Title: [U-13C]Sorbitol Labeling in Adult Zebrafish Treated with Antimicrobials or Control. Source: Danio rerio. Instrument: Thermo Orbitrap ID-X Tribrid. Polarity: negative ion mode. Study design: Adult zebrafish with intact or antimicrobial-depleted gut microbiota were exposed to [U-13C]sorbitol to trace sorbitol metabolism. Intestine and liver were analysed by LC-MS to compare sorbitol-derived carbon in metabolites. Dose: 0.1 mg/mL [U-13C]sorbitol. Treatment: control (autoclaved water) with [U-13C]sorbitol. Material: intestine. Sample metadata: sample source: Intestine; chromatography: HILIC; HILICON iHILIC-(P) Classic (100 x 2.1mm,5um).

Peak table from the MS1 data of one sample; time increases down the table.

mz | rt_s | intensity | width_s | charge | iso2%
78.959 | 5 | 5.3e4 | 3 | - | -
75.009 | 5 | 1.3e4 | 2 | - | -
172.958 | 5 | 9.4e3 | 4 | - | -
168.989 | 5 | 7.1e3 | 5 | - | -
311.169 | 5 | 6.5e3 | 3 | - | -
227.201 | 5 | 6.1e3 | 2 | - | -
325.184 | 5 | 5.2e3 | 5 | - | -
72.993 | 5 | 4.7e3 | 2 | - | -
212.981 | 5 | 4.6e3 | 5 | - | -
265.148 | 5 | 4.5e3 | 2 | - | -
171.957 | 5 | 4.3e3 | 2 | - | -
256.238 | 5 | 4.2e3 | 4 | - | -
362.970 | 5 | 4.1e3 | 2 | - | -
162.986 | 5 | 3.9e3 | 11 | - | -
116.929 | 5 | 1.1e5 | 10 | - | -
123.902 | 5 | 1.0e5 | 8 | - | -
114.936 | 5 | 8.9e4 | 2 | - | -
96.970 | 5 | 6.4e4 | 39 | - | -
116.934 | 5 | 2.1e4 | 2 | - | -
248.973 | 5 | 1.3e4 | 34 | - | -
147.946 | 5 | 1.0e4 | 7 | - | -
212.979 | 5 | 5.5e3 | 6 | - | -
163.985 | 5 | 3.9e3 | 6 | - | -
118.993 | 6 | 1.2e5 | 6 | - | -
156.991 | 6 | 1.1e5 | 8 | 1 | 3
127.897 | 6 | 6.3e3 | 7 | - | -
109.942 | 6 | 5.0e3 | 4 | - | -
139.938 | 6 | 4.6e3 | 4 | - | -
184.938 | 6 | 4.5e3 | 3 | - | -
223.020 | 7 | 4.8e3 | 21 | - | -
143.021 | 7 | 4.3e3 | 24 | - | -
68.996 | 8 | 5.0e4 | 8 | - | -
101.025 | 10 | 5.7e3 | 6 | - | -
125.900 | 10 | 1.8e4 | 10 | - | -
103.040 | 10 | 1.4e4 | 6 | 1 | -
116.934 | 10 | 6.2e3 | 7 | - | -
142.020 | 11 | 2.4e4 | 66 | - | -
89.025 | 12 | 6.9e4 | 3 | - | -
127.001 | 12 | 5.9e3 | 36 | - | -
194.905 | 14 | 5.0e3 | 51 | - | -
99.006 | 14 | 4.3e3 | 15 | - | -
143.108 | 15 | 1.3e4 | 53 | 1 | -
114.936 | 16 | 1.6e4 | 4 | - | -
157.123 | 16 | 6.5e4 | 58 | - | -
158.939 | 16 | 6.8e3 | 43 | - | -
115.076 | 18 | 4.8e3 | 50 | - | -
112.999 | 19 | 7.4e3 | 14 | - | -
89.024 | 21 | 8.5e4 | 13 | - | -
143.991 | 22 | 1.1e4 | 64 | - | -
121.031 | 22 | 4.0e3 | 11 | - | -
89.025 | 25 | 7.5e4 | 2 | - | -
151.043 | 25 | 3.9e3 | 5 | - | -
136.892 | 26 | 2.7e4 | 27 | - | -
114.936 | 26 | 1.3e4 | 7 | - | -
112.999 | 26 | 7.8e3 | 7 | - | -
134.895 | 27 | 1.2e5 | 30 | - | -
116.929 | 28 | 8.9e4 | 27 | - | -
135.895 | 30 | 6.7e3 | 31 | - | -
161.913 | 31 | 1.0e4 | 21 | - | -
117.929 | 31 | 4.9e3 | 38 | - | -
103.040 | 32 | 2.2e4 | 58 | - | -
151.043 | 34 | 4.7e3 | 14 | - | -
231.943 | 34 | 4.0e3 | 38 | - | -
130.087 | 34 | 1.4e4 | 30 | - | -
124.984 | 36 | 4.0e3 | 25 | - | -
114.936 | 36 | 1.1e4 | 10 | - | -
141.020 | 39 | 7.5e3 | 37 | - | -
120.038 | 41 | 2.7e4 | 5 | - | -
141.020 | 41 | 1.1e4 | 47 | - | -
87.009 | 41 | 9.4e3 | 61 | - | -
114.936 | 41 | 9.1e3 | 12 | - | -
112.999 | 42 | 9.8e3 | 45 | - | -
89.025 | 43 | 8.0e4 | 3 | 1 | -
116.929 | 43 | 5.6e4 | 4 | - | -
119.037 | 43 | 1.5e4 | 39 | - | -
132.868 | 43 | 5.7e3 | 51 | - | -
96.970 | 44 | 3.3e4 | 25 | - | -
102.056 | 46 | 5.1e3 | 55 | - | -
116.929 | 47 | 5.3e4 | 23 | - | -
76.970 | 48 | 6.9e3 | 27 | - | -
182.989 | 49 | 7.5e4 | 48 | - | -
89.025 | 51 | 7.7e4 | 4 | - | -
119.947 | 52 | 1.1e4 | 40 | - | -
94.981 | 52 | 7.1e4 | 2 | - | -
134.895 | 52 | 6.6e4 | 5 | - | -
114.936 | 52 | 8.0e3 | 3 | - | -
99.020 | 54 | 7.8e3 | 68 | - | -
112.052 | 54 | 2.1e4 | 44 | - | -
115.040 | 54 | 5.2e3 | 31 | - | -
151.043 | 54 | 4.7e3 | 16 | - | -
120.039 | 55 | 2.4e4 | 4 | - | -
130.087 | 55 | 1.7e4 | 39 | 1 | -
87.003 | 56 | 4.0e3 | 50 | - | -
120.038 | 57 | 2.8e4 | 4 | - | -
114.936 | 57 | 9.1e3 | 6 | - | -
129.056 | 57 | 5.6e3 | 61 | - | -
121.031 | 58 | 5.1e3 | 38 | - | -
88.040 | 61 | 7.6e3 | 53 | - | -
76.970 | 61 | 5.6e3 | 18 | - | -
146.969 | 61 | 4.1e3 | 11 | - | -
151.043 | 62 | 4.8e3 | 5 | 1 | -
94.981 | 63 | 7.4e4 | 12 | - | -
73.030 | 63 | 5.0e4 | 61 | - | -
116.972 | 63 | 4.3e3 | 26 | - | -
114.936 | 64 | 8.7e3 | 4 | - | -
131.035 | 65 | 4.0e3 | 46 | - | -
114.936 | 68 | 6.7e3 | 3 | - | -
156.998 | 68 | 5.2e3 | 50 | - | -
182.989 | 69 | 1.0e5 | 20 | - | -
116.072 | 69 | 9.9e3 | 33 | - | -
356.171 | 69 | 8.7e3 | 4 | 1 | -
270.101 | 69 | 1.5e4 | 40 | 1 | -
217.003 | 69 | 1.1e4 | 68 | - | -
143.108 | 69 | 8.5e3 | 6 | - | -
243.009 | 69 | 7.0e3 | 10 | - | -
293.176 | 70 | 4.2e4 | 5 | 1 | -
413.270 | 70 | 3.0e4 | 5 | 1 | -
498.930 | 70 | 4.7e3 | 4 | - | -
495.315 | 71 | 2.3e4 | 4 | 1 | -
775.528 | 71 | 1.7e4 | 4 | 1 | -
507.315 | 71 | 1.6e4 | 5 | 1 | -
429.265 | 71 | 1.0e4 | 5 | 1 | -
727.528 | 71 | 7.9e3 | 3 | 1 | -
441.224 | 71 | 5.5e3 | 6 | - | -
489.278 | 71 | 4.6e3 | 4 | - | -
465.305 | 71 | 1.4e5 | 3 | 1 | 3
525.326 | 71 | 1.2e5 | 3 | 1 | 2
699.497 | 71 | 3.2e4 | 4 | 1 | 26
96.168 | 71 | 9.1e3 | 3 | - | -
96.167 | 71 | 8.0e3 | 3 | - | -
725.512 | 71 | 7.8e3 | 3 | 1 | -
733.517 | 71 | 5.2e3 | 3 | 1 | -
391.021 | 71 | 4.6e3 | 5 | - | -
771.497 | 71 | 4.5e3 | 4 | 1 | -
817.502 | 71 | 4.3e3 | 3 | 1 | -
479.320 | 71 | 3.9e3 | 2 | - | -
747.497 | 72 | 1.1e5 | 5 | 1 | 10
298.943 | 72 | 4.0e4 | 4 | - | -
721.481 | 72 | 2.1e4 | 6 | 1 | -
541.320 | 72 | 2.0e4 | 4 | 1 | -
733.482 | 72 | 1.3e4 | 6 | 1 | 20
841.529 | 72 | 9.3e3 | 3 | 1 | -
317.139 | 72 | 7.3e3 | 3 | - | -
769.529 | 72 | 6.3e3 | 3 | 1 | -
793.529 | 72 | 5.3e3 | 3 | - | -
477.305 | 72 | 4.8e3 | 3 | - | -
761.512 | 72 | 4.4e3 | 4 | 1 | -
339.200 | 72 | 1.1e5 | 4 | 1 | -
543.336 | 72 | 3.9e4 | 4 | 1 | -
773.534 | 72 | 2.4e4 | 4 | 1 | -
747.518 | 72 | 1.5e4 | 4 | - | -
407.051 | 72 | 1.2e4 | 5 | - | -
705.486 | 72 | 1.0e4 | 4 | - | -
743.466 | 72 | 9.0e3 | 3 | - | -
771.519 | 72 | 8.6e3 | 3 | 1 | 92
477.268 | 72 | 8.6e3 | 3 | - | -
479.283 | 72 | 7.6e3 | 4 | - | -
331.060 | 72 | 6.4e3 | 4 | - | -
731.502 | 72 | 5.9e3 | 3 | 1 | -
179.046 | 72 | 5.9e3 | 7 | - | -
277.075 | 72 | 5.5e3 | 3 | - | -
352.213 | 72 | 5.5e3 | 6 | - | -
729.486 | 72 | 5.2e3 | 4 | 1 | -
265.148 | 73 | 8.4e4 | 5 | - | -
745.481 | 73 | 2.0e4 | 4 | 1 | -
703.470 | 73 | 1.8e4 | 3 | 1 | -
274.039 | 73 | 1.7e4 | 4 | - | -
723.497 | 73 | 1.6e4 | 4 | 1 | -
377.197 | 73 | 1.4e4 | 4 | - | -
319.158 | 73 | 8.3e3 | 3 | - | -
127.015 | 73 | 5.3e3 | 61 | - | -
309.174 | 73 | 5.0e3 | 3 | - | -
267.143 | 73 | 4.2e3 | 2 | - | -
719.466 | 73 | 1.1e5 | 5 | 1 | -
239.067 | 73 | 7.1e4 | 5 | 1 | -
699.520 | 73 | 5.6e4 | 3 | 1 | 22
481.299 | 73 | 4.9e4 | 4 | 1 | -
651.521 | 73 | 3.8e4 | 4 | 1 | -
407.092 | 73 | 3.0e4 | 5 | - | -
363.066 | 73 | 2.7e4 | 5 | - | -
381.337 | 73 | 2.4e4 | 5 | 1 | -
703.552 | 73 | 2.4e4 | 3 | 1 | 17
677.536 | 73 | 2.3e4 | 3 | - | -
727.552 | 73 | 2.2e4 | 3 | 1 | -
369.337 | 73 | 2.1e4 | 4 | - | -
675.520 | 73 | 2.0e4 | 4 | 1 | -
725.536 | 73 | 1.6e4 | 3 | 1 | -
275.059 | 73 | 1.5e4 | 4 | - | -
679.551 | 73 | 1.2e4 | 4 | 1 | -
723.521 | 73 | 1.2e4 | 4 | 1 | -
295.191 | 73 | 9.4e3 | 6 | - | -
697.481 | 73 | 6.2e3 | 3 | - | -
442.300 | 73 | 5.9e3 | 2 | - | -
169.098 | 73 | 4.5e3 | 69 | - | -
557.316 | 73 | 3.9e3 | 2 | - | -
297.153 | 74 | 1.3e5 | 4 | 1 | 3
355.322 | 74 | 3.3e4 | 3 | - | -
249.149 | 74 | 1.7e4 | 5 | - | -
383.353 | 74 | 1.4e4 | 4 | - | -
673.504 | 74 | 1.2e4 | 3 | - | -
694.453 | 74 | 7.8e3 | 2 | - | -
697.505 | 74 | 7.8e3 | 3 | - | -
695.465 | 74 | 7.1e3 | 3 | - | -
450.268 | 74 | 6.9e3 | 2 | - | -
649.506 | 74 | 6.8e3 | 2 | - | -
442.182 | 74 | 5.8e3 | 2 | - | -
589.416 | 74 | 4.4e3 | 2 | - | -
671.466 | 74 | 1.9e4 | 4 | 1 | -
341.306 | 74 | 1.6e4 | 3 | - | -
379.061 | 74 | 1.3e4 | 4 | - | -
275.042 | 75 | 2.2e4 | 4 | - | -
239.059 | 75 | 1.3e4 | 8 | - | -
337.311 | 75 | 7.7e4 | 5 | 1 | -
409.236 | 75 | 3.9e4 | 5 | - | -
412.253 | 75 | 2.9e4 | 6 | - | -
365.342 | 75 | 2.4e4 | 6 | - | -
339.327 | 75 | 1.9e4 | 2 | - | -
429.374 | 75 | 1.4e4 | 3 | - | -
511.310 | 75 | 1.2e4 | 8 | - | -
243.070 | 75 | 1.2e4 | 2 | - | -
455.211 | 75 | 9.7e3 | 2 | - | -
165.041 | 75 | 9.2e3 | 4 | - | -
128.035 | 75 | 8.8e3 | 49 | - | -
295.122 | 75 | 1.0e5 | 4 | - | -
261.026 | 75 | 8.9e4 | 3 | - | -
311.295 | 75 | 3.4e4 | 3 | - | -
559.330 | 75 | 2.9e4 | 3 | - | -
191.180 | 75 | 2.6e4 | 4 | - | -
418.300 | 75 | 2.4e4 | 5 | - | -
317.249 | 75 | 2.0e4 | 2 | - | -
365.224 | 75 | 1.8e4 | 4 | - | -
445.369 | 75 | 1.5e4 | 5 | - | -
255.073 | 75 | 1.2e4 | 3 | - | -
101.024 | 75 | 1.1e4 | 2 | - | -
386.237 | 76 | 1.2e5 | 4 | - | -
524.305 | 76 | 1.1e5 | 4 | 1 | -
358.206 | 76 | 1.0e5 | 3 | 1 | -
360.221 | 76 | 7.4e4 | 3 | - | -
657.489 | 76 | 7.1e4 | 3 | 1 | 21
423.221 | 76 | 5.7e4 | 4 | - | -
388.253 | 76 | 5.4e4 | 5 | - | -
436.253 | 76 | 4.8e4 | 4 | - | -
410.237 | 76 | 4.0e4 | 4 | - | -
493.263 | 76 | 2.4e4 | 3 | - | -
311.297 | 76 | 2.1e4 | 4 | - | -
325.218 | 76 | 2.0e4 | 5 | - | -
81.934 | 76 | 1.9e4 | 5 | - | -
82.312 | 76 | 1.6e4 | 4 | - | -
326.982 | 76 | 1.6e4 | 4 | - | -
372.221 | 76 | 1.6e4 | 6 | - | -
489.395 | 76 | 1.3e4 | 4 | - | -
354.174 | 76 | 1.2e5 | 7 | 1 | -
328.248 | 76 | 7.6e4 | 4 | - | -
81.808 | 76 | 7.2e4 | 5 | - | -
315.233 | 76 | 7.1e4 | 5 | - | -
478.263 | 76 | 5.6e4 | 4 | 1 | -
406.205 | 76 | 5.5e4 | 4 | - | -
380.190 | 76 | 5.3e4 | 6 | - | -
629.457 | 76 | 5.2e4 | 4 | - | -
432.221 | 76 | 4.1e4 | 4 | - | -
382.206 | 76 | 3.7e4 | 4 | - | -
341.269 | 76 | 3.7e4 | 5 | - | -
441.321 | 76 | 2.9e4 | 3 | - | -
633.489 | 76 | 2.6e4 | 3 | - | -
439.306 | 76 | 2.3e4 | 5 | - | -
82.059 | 76 | 2.3e4 | 5 | - | -
82.313 | 76 | 1.6e4 | 4 | - | -
146.025 | 76 | 1.6e4 | 21 | - | -
437.267 | 76 | 1.5e4 | 7 | - | -
436.243 | 76 | 1.5e4 | 3 | - | -
611.505 | 76 | 1.3e4 | 5 | - | -
417.322 | 77 | 1.3e5 | 7 | 1 | -
344.190 | 77 | 1.3e5 | 4 | 1 | -
81.809 | 77 | 9.7e4 | 5 | - | -
350.278 | 77 | 8.8e4 | 4 | - | -
609.489 | 77 | 8.0e4 | 4 | 1 | -
416.022 | 77 | 6.7e4 | 6 | - | -
631.473 | 77 | 6.1e4 | 4 | 1 | -
390.229 | 77 | 3.9e4 | 5 | - | -
356.190 | 77 | 3.8e4 | 5 | - | -
82.060 | 77 | 3.6e4 | 4 | - | -
452.248 | 77 | 3.5e4 | 7 | - | -
630.460 | 77 | 3.4e4 | 4 | - | -
270.252 | 77 | 3.4e4 | 3 | - | -
352.159 | 77 | 3.3e4 | 9 | - | -
378.175 | 77 | 2.8e4 | 6 | - | -
497.294 | 77 | 2.8e4 | 5 | - | -
341.248 | 77 | 2.6e4 | 3 | - | -
297.280 | 77 | 2.6e4 | 5 | - | -
70.313 | 77 | 2.2e4 | 5 | - | -
299.097 | 77 | 2.1e4 | 5 | - | -
317.249 | 77 | 1.8e4 | 4 | - | -
70.312 | 77 | 1.7e4 | 5 | - | -
253.057 | 77 | 1.7e4 | 2 | - | -
438.295 | 77 | 1.6e4 | 4 | - | -
293.249 | 77 | 1.4e4 | 4 | - | -
501.305 | 77 | 1.4e4 | 7 | - | -
75.809 | 77 | 1.4e4 | 4 | - | -
289.111 | 77 | 1.3e4 | 2 | - | -
70.059 | 77 | 1.2e4 | 4 | - | -
75.734 | 77 | 1.1e4 | 4 | - | -
607.473 | 77 | 1.3e5 | 4 | 1 | -
321.243 | 77 | 1.1e5 | 4 | 1 | -
462.294 | 77 | 6.7e4 | 4 | - | -
173.423 | 77 | 5.3e4 | 4 | - | -
69.809 | 77 | 4.8e4 | 5 | - | -
75.452 | 77 | 2.8e4 | 4 | - | -
387.240 | 77 | 2.7e4 | 4 | - | -
375.220 | 77 | 2.6e4 | 4 | - | -
443.338 | 77 | 2.4e4 | 6 | - | -
346.206 | 77 | 1.9e4 | 5 | - | -
335.259 | 77 | 1.9e4 | 3 | - | -
75.305 | 77 | 1.7e4 | 4 | - | -
585.489 | 77 | 1.7e4 | 4 | - | -
121.039 | 77 | 1.6e4 | 5 | - | -
434.294 | 77 | 1.3e4 | 4 | - | -
75.808 | 77 | 1.3e4 | 4 | - | -
332.190 | 77 | 5.8e4 | 4 | - | -
561.489 | 77 | 5.1e4 | 4 | 1 | -
435.275 | 77 | 5.0e4 | 5 | - | -
330.174 | 77 | 4.9e4 | 7 | - | -
403.306 | 77 | 3.2e4 | 4 | - | -
401.291 | 77 | 2.0e4 | 4 | - | -
381.194 | 77 | 1.9e4 | 4 | - | -
70.060 | 77 | 1.5e4 | 3 | - | -
75.304 | 77 | 1.2e4 | 6 | - | -
267.233 | 78 | 1.2e5 | 4 | 1 | -
559.473 | 78 | 6.2e4 | 4 | 1 | -
437.291 | 78 | 5.1e4 | 5 | - | -
583.473 | 78 | 4.6e4 | 4 | 1 | -
195.139 | 78 | 3.1e4 | 5 | - | -
605.406 | 78 | 3.0e4 | 6 | - | -
339.254 | 78 | 2.8e4 | 5 | - | -
411.275 | 78 | 2.8e4 | 3 | - | -
463.307 | 78 | 2.7e4 | 4 | - | -
318.174 | 78 | 2.7e4 | 4 | - | -
581.457 | 78 | 2.5e4 | 4 | - | -
473.218 | 78 | 1.3e4 | 10 | - | -
269.248 | 78 | 1.3e5 | 5 | - | -
241.217 | 78 | 1.2e5 | 5 | 1 | -
275.201 | 78 | 6.4e4 | 4 | 1 | -
387.275 | 78 | 5.1e4 | 4 | - | -
295.264 | 78 | 4.9e4 | 5 | - | -
240.132 | 78 | 3.9e4 | 5 | - | -
69.808 | 78 | 3.5e4 | 5 | - | -
265.217 | 78 | 3.2e4 | 4 | - | -
361.259 | 78 | 2.8e4 | 4 | - | -
307.255 | 78 | 1.8e4 | 6 | - | -
180.030 | 78 | 1.1e4 | 3 | - | -
305.179 | 79 | 2.9e4 | 4 | - | -
375.275 | 79 | 2.6e4 | 2 | - | -
535.473 | 79 | 2.0e4 | 4 | - | -
271.227 | 79 | 1.6e4 | 5 | - | -
251.201 | 79 | 6.5e4 | 5 | 1 | -
285.207 | 79 | 1.4e4 | 6 | - | -
396.348 | 79 | 1.4e4 | 3 | - | -
293.212 | 79 | 9.7e3 | 5 | - | -
345.194 | 79 | 7.5e3 | 2 | - | -
384.185 | 79 | 1.0e5 | 7 | 1 | -
460.237 | 79 | 4.2e4 | 8 | 1 | -
426.232 | 79 | 3.7e4 | 8 | - | -
315.254 | 79 | 3.1e4 | 6 | - | -
330.242 | 79 | 2.4e4 | 3 | - | -
451.235 | 79 | 2.3e4 | 6 | - | -
247.170 | 79 | 2.2e4 | 5 | - | -
428.247 | 79 | 1.5e4 | 8 | - | -
342.174 | 79 | 1.4e4 | 6 | - | -
316.236 | 79 | 1.3e4 | 4 | - | -
325.202 | 79 | 1.3e4 | 6 | - | -
893.610 | 79 | 1.2e4 | 4 | - | -
319.122 | 79 | 1.2e4 | 7 | - | -
225.186 | 79 | 1.1e4 | 4 | - | -
174.956 | 79 | 7.8e3 | 3 | - | -
328.159 | 80 | 7.8e4 | 6 | 1 | -
866.585 | 80 | 3.7e4 | 6 | - | -
890.591 | 80 | 3.5e4 | 5 | 1 | -
402.232 | 80 | 2.5e4 | 5 | - | -
404.247 | 80 | 2.5e4 | 9 | - | -
888.574 | 80 | 2.0e4 | 7 | 1 | -
313.148 | 80 | 1.3e4 | 5 | - | -
878.591 | 80 | 1.1e4 | 6 | - | -
249.186 | 80 | 3.5e4 | 6 | - | -
865.501 | 80 | 1.0e4 | 2 | - | -
523.274 | 80 | 6.4e3 | 3 | - | -
213.186 | 81 | 6.7e4 | 5 | 1 | -
295.228 | 81 | 2.1e4 | 6 | - | -
747.516 | 81 | 1.9e4 | 5 | - | -
772.529 | 81 | 1.2e4 | 5 | - | -
773.532 | 81 | 1.0e4 | 4 | - | -
402.322 | 81 | 1.0e4 | 8 | - | -
436.252 | 81 | 9.7e3 | 3 | - | -
263.021 | 81 | 9.5e3 | 3 | - | -
306.174 | 81 | 9.4e3 | 3 | - | -
426.211 | 81 | 9.1e3 | 4 | - | -
848.581 | 81 | 6.7e3 | 2 | - | -
851.599 | 81 | 6.5e3 | 3 | - | -
359.209 | 81 | 6.0e3 | 2 | - | -
326.143 | 81 | 1.1e5 | 6 | 1 | -
197.118 | 81 | 2.5e4 | 7 | - | -
228.204 | 81 | 2.3e4 | 4 | - | -
